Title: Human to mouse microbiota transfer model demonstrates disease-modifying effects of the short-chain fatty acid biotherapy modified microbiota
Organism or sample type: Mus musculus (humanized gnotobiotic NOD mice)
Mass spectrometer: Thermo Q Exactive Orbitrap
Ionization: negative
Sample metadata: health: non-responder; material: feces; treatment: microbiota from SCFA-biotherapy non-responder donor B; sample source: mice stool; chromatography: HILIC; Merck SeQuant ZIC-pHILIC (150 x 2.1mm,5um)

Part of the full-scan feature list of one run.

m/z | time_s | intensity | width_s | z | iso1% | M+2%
106.0408 | 31 | 8.4e5 | 4 | - | - | -
106.0408 | 49 | 8.3e5 | 4 | 1 | 7 | -
106.0408 | 71 | 9.6e5 | 5 | 1 | 5 | -
106.0408 | 136 | 9.7e5 | 4 | - | - | -
487.3048 | 175 | 9.3e5 | 11 | 1 | 27 | 35
715.5092 | 182 | 4.3e5 | 11 | - | - | -
867.5093 | 182 | 3.2e5 | 8 | - | - | -
865.4999 | 183 | 1.4e6 | 16 | - | - | -
817.5009 | 183 | 7.2e5 | 9 | - | - | -
460.2408 | 183 | 3.8e5 | 7 | - | - | -
716.5189 | 183 | 3.5e5 | 7 | - | - | -
745.5006 | 183 | 3.1e5 | 5 | - | - | -
740.5171 | 184 | 6.2e5 | 11 | 1 | 35 | -
923.5021 | 184 | 6.1e5 | 13 | - | - | -
714.5071 | 185 | 1.3e6 | 12 | - | - | -
452.3489 | 185 | 3.8e5 | 4 | - | - | -
459.8415 | 185 | 3.5e5 | 5 | - | - | -
326.2250 | 185 | 3.3e5 | 4 | - | - | -
549.4516 | 186 | 8.0e5 | 10 | - | - | -
451.8443 | 186 | 3.1e5 | 7 | - | - | -
632.4946 | 186 | 2.7e5 | 6 | - | - | -
588.4683 | 187 | 5.7e5 | 8 | - | - | -
566.4788 | 187 | 3.7e5 | 6 | - | - | -
565.3129 | 187 | 2.8e5 | 5 | - | - | -
461.7501 | 188 | 2.1e6 | 14 | 2 | 38 | -
495.3485 | 188 | 1.3e6 | 14 | 1 | 36 | -
605.4409 | 188 | 8.8e5 | 8 | - | - | -
587.4299 | 188 | 8.1e5 | 8 | - | - | -
551.4653 | 188 | 6.6e5 | 7 | - | - | -
669.5101 | 188 | 5.9e5 | 6 | - | - | -
574.4513 | 189 | 2.3e6 | 15 | - | - | -
589.4448 | 189 | 1.8e6 | 12 | - | - | -
463.2883 | 189 | 1.7e6 | 14 | 1 | 29 | -
94.9804 | 189 | 8.7e5 | 9 | - | - | -
577.4819 | 190 | 1.2e6 | 9 | - | - | -
866.5032 | 190 | 9.6e5 | 12 | - | - | -
569.4749 | 190 | 9.2e5 | 9 | - | - | -
453.3567 | 190 | 7.6e5 | 9 | - | - | -
654.5139 | 190 | 6.9e5 | 10 | - | - | -
552.3358 | 191 | 1.6e6 | 9 | - | - | -
607.4564 | 191 | 1.5e6 | 10 | - | - | -
415.3571 | 191 | 1.4e6 | 9 | - | - | -
922.5753 | 192 | 1.8e6 | 5 | - | - | -
595.4910 | 192 | 1.7e6 | 11 | 1 | 48 | -
489.2751 | 192 | 1.3e6 | 11 | - | - | -
325.1834 | 192 | 1.1e6 | 5 | - | - | -
394.3312 | 193 | 1.2e6 | 5 | - | - | -
343.2281 | 193 | 1.5e6 | 5 | - | - | -
523.3055 | 194 | 1.6e6 | 9 | - | - | -
573.4507 | 195 | 2.7e6 | 17 | - | - | -
328.2552 | 196 | 2.0e6 | 5 | - | - | -
486.2577 | 218 | 2.7e6 | 7 | - | - | -
367.2480 | 222 | 2.0e6 | 7 | - | - | -
337.3110 | 222 | 2.3e6 | 11 | - | - | -
921.5670 | 224 | 2.3e6 | 5 | - | - | -
259.2065 | 226 | 2.3e6 | 8 | - | - | -
637.5370 | 228 | 2.7e6 | 12 | - | - | -
445.3323 | 230 | 2.3e6 | 5 | - | - | -
479.2829 | 230 | 2.2e6 | 13 | - | - | -
491.3194 | 232 | 2.7e6 | 16 | - | - | -
480.3115 | 232 | 2.1e6 | 6 | - | - | -
500.3103 | 233 | 2.7e6 | 5 | - | - | -
213.1855 | 234 | 2.0e6 | 8 | - | - | -
343.2276 | 235 | 2.8e6 | 22 | - | - | -
367.2485 | 236 | 2.4e6 | 8 | - | - | -
436.2816 | 236 | 2.1e6 | 6 | - | - | -
322.6175 | 237 | 2.4e6 | 9 | - | - | -
489.2777 | 237 | 2.3e6 | 7 | - | - | -
325.2012 | 240 | 2.1e6 | 7 | - | - | -
584.3553 | 242 | 2.6e6 | 15 | - | - | -
285.2699 | 242 | 2.2e6 | 12 | - | - | -
309.2224 | 244 | 2.1e6 | 11 | - | - | -
264.1375 | 244 | 1.9e6 | 10 | - | - | -
331.2655 | 246 | 2.2e6 | 9 | - | - | -
267.1594 | 247 | 1.6e6 | 14 | - | - | -
269.2117 | 249 | 2.2e6 | 26 | - | - | -
493.2942 | 250 | 2.6e6 | 13 | - | - | -
445.3322 | 250 | 2.7e6 | 20 | - | - | -
239.2013 | 250 | 2.4e6 | 26 | - | - | -
235.1701 | 250 | 2.1e6 | 19 | - | - | -
524.2997 | 250 | 1.9e6 | 8 | - | - | -
92.0656 | 250 | 1.6e6 | 33 | - | - | -
582.3393 | 250 | 1.5e6 | 9 | - | - | -
564.2701 | 251 | 1.8e6 | 7 | - | - | -
265.2167 | 252 | 2.3e6 | 11 | - | - | -
511.3256 | 253 | 2.5e6 | 9 | - | - | -
595.3489 | 254 | 2.7e6 | 24 | - | - | -
507.3136 | 254 | 2.3e6 | 5 | - | - | -
247.1624 | 254 | 2.3e6 | 16 | - | - | -
272.2309 | 254 | 1.6e6 | 15 | - | - | -
94.9803 | 255 | 2.1e6 | 19 | - | - | -
323.6260 | 255 | 1.9e6 | 4 | - | - | -
322.6177 | 256 | 2.1e6 | 21 | - | - | -
391.2113 | 256 | 1.6e6 | 10 | - | - | -
356.2883 | 256 | 1.5e6 | 15 | - | - | -
309.2223 | 258 | 1.9e6 | 14 | - | - | -
601.2882 | 258 | 1.7e6 | 6 | - | - | -
512.2678 | 259 | 2.0e6 | 8 | - | - | -
472.3502 | 259 | 1.5e6 | 12 | - | - | -
456.2613 | 259 | 1.4e6 | 4 | - | - | -
171.1386 | 259 | 1.9e6 | 26 | - | - | -
281.1462 | 259 | 1.8e6 | 7 | - | - | -
450.2612 | 259 | 1.7e6 | 25 | - | - | -
277.1566 | 260 | 2.8e6 | 26 | - | - | -
425.2509 | 260 | 1.8e6 | 8 | - | - | -
461.3609 | 260 | 1.4e6 | 6 | - | - | -
460.2832 | 261 | 2.7e6 | 25 | - | - | -
316.2571 | 261 | 2.4e6 | 21 | - | - | -
214.1083 | 261 | 1.8e6 | 9 | - | - | -
289.1120 | 261 | 1.8e6 | 14 | - | - | -
331.2650 | 261 | 1.6e6 | 8 | - | - | -
606.4078 | 262 | 2.2e6 | 25 | - | - | -
313.1083 | 262 | 1.9e6 | 12 | - | - | -
213.1858 | 262 | 1.6e6 | 5 | - | - | -
511.3255 | 262 | 1.5e6 | 6 | - | - | -
172.1057 | 262 | 1.4e6 | 8 | - | - | -
459.3751 | 263 | 2.0e6 | 20 | - | - | -
91.0393 | 263 | 1.2e6 | 5 | - | - | -
264.1650 | 264 | 2.0e6 | 22 | - | - | -
478.2941 | 265 | 2.5e6 | 21 | - | - | -
390.2026 | 265 | 2.2e6 | 18 | - | - | -
531.2961 | 265 | 2.0e6 | 12 | - | - | -
340.2120 | 266 | 1.8e6 | 12 | - | - | -
512.3326 | 266 | 1.7e6 | 8 | - | - | -
241.1338 | 266 | 1.6e6 | 9 | - | - | -
349.6919 | 266 | 1.3e6 | 7 | - | - | -
272.0929 | 267 | 2.5e6 | 10 | - | - | -
263.6321 | 267 | 1.4e6 | 19 | - | - | -
527.3203 | 267 | 1.3e6 | 5 | - | - | -
433.3319 | 267 | 1.3e6 | 10 | - | - | -
436.2828 | 268 | 1.7e6 | 17 | - | - | -
522.2446 | 268 | 1.7e6 | 9 | - | - | -
179.5925 | 268 | 1.5e6 | 9 | - | - | -
267.1600 | 268 | 1.3e6 | 13 | - | - | -
264.1379 | 269 | 2.4e6 | 12 | - | - | -
197.1180 | 269 | 1.5e6 | 9 | - | - | -
313.1079 | 269 | 1.4e6 | 12 | - | - | -
351.2164 | 269 | 1.4e6 | 15 | - | - | -
220.6368 | 269 | 1.2e6 | 5 | - | - | -
281.3083 | 270 | 2.4e6 | 9 | - | - | -
314.2090 | 270 | 1.6e6 | 12 | - | - | -
471.3123 | 270 | 1.3e6 | 5 | - | - | -
225.1606 | 270 | 1.2e6 | 5 | - | - | -
558.2669 | 271 | 2.3e6 | 14 | - | - | -
188.0957 | 271 | 1.6e6 | 9 | - | - | -
472.2078 | 271 | 1.4e6 | 17 | - | - | -
332.2519 | 271 | 1.4e6 | 11 | - | - | -
286.1776 | 272 | 1.7e6 | 11 | - | - | -
594.2791 | 272 | 1.4e6 | 6 | - | - | -
392.1811 | 272 | 1.3e6 | 5 | - | - | -
91.0398 | 272 | 1.0e6 | 9 | - | - | -
519.3271 | 273 | 2.7e6 | 12 | - | - | -
325.2018 | 273 | 2.7e6 | 41 | - | - | -
298.1166 | 273 | 2.3e6 | 23 | - | - | -
512.2683 | 273 | 2.1e6 | 5 | - | - | -
301.1436 | 273 | 2.0e6 | 17 | - | - | -
379.1031 | 273 | 1.3e6 | 7 | - | - | -
440.2663 | 274 | 2.4e6 | 38 | - | - | -
258.1507 | 274 | 2.4e6 | 5 | - | - | -
531.2891 | 274 | 2.1e6 | 13 | - | - | -
475.2556 | 274 | 2.0e6 | 12 | - | - | -
675.8055 | 274 | 1.8e6 | 14 | - | - | -
293.0664 | 274 | 1.6e6 | 5 | - | - | -
472.3509 | 274 | 1.6e6 | 6 | - | - | -
267.1333 | 276 | 2.3e6 | 23 | - | - | -
330.2033 | 276 | 1.8e6 | 11 | - | - | -
941.5093 | 276 | 1.7e6 | 14 | - | - | -
182.0457 | 277 | 2.7e6 | 5 | - | - | -
404.2729 | 277 | 1.9e6 | 24 | - | - | -
493.3351 | 277 | 1.7e6 | 11 | - | - | -
347.2434 | 277 | 1.5e6 | 14 | - | - | -
377.0874 | 277 | 1.4e6 | 13 | - | - | -
281.1467 | 277 | 1.2e6 | 8 | - | - | -
654.2977 | 278 | 2.5e6 | 12 | - | - | -
203.1286 | 278 | 2.1e6 | 9 | - | - | -
425.2513 | 278 | 1.9e6 | 14 | - | - | -
391.2111 | 278 | 1.9e6 | 19 | - | - | -
412.2410 | 278 | 1.3e6 | 11 | - | - | -
340.1869 | 278 | 1.1e6 | 4 | - | - | -
478.2494 | 278 | 2.6e6 | 8 | - | - | -
112.9853 | 278 | 2.3e6 | 5 | - | - | -
522.2444 | 278 | 2.2e6 | 11 | - | - | -
219.0860 | 278 | 2.2e6 | 16 | - | - | -
297.1455 | 278 | 2.0e6 | 8 | - | - | -
375.2741 | 278 | 1.9e6 | 24 | - | - | -
278.1806 | 278 | 1.8e6 | 10 | - | - | -
241.1453 | 278 | 1.6e6 | 12 | - | - | -
279.0876 | 278 | 1.1e6 | 7 | - | - | -
429.2481 | 279 | 2.2e6 | 8 | - | - | -
241.1337 | 279 | 2.1e6 | 7 | - | - | -
220.0937 | 279 | 1.4e6 | 6 | - | - | -
207.6198 | 279 | 1.3e6 | 23 | - | - | -
489.2698 | 280 | 2.6e6 | 5 | - | - | -
224.6447 | 280 | 2.4e6 | 8 | - | - | -
654.7997 | 280 | 2.3e6 | 9 | - | - | -
403.2327 | 280 | 2.3e6 | 6 | - | - | -
381.1909 | 280 | 2.1e6 | 11 | - | - | -
636.5272 | 280 | 1.8e6 | 5 | - | - | -
115.0762 | 280 | 1.8e6 | 9 | - | - | -
299.1862 | 280 | 1.7e6 | 5 | - | - | -
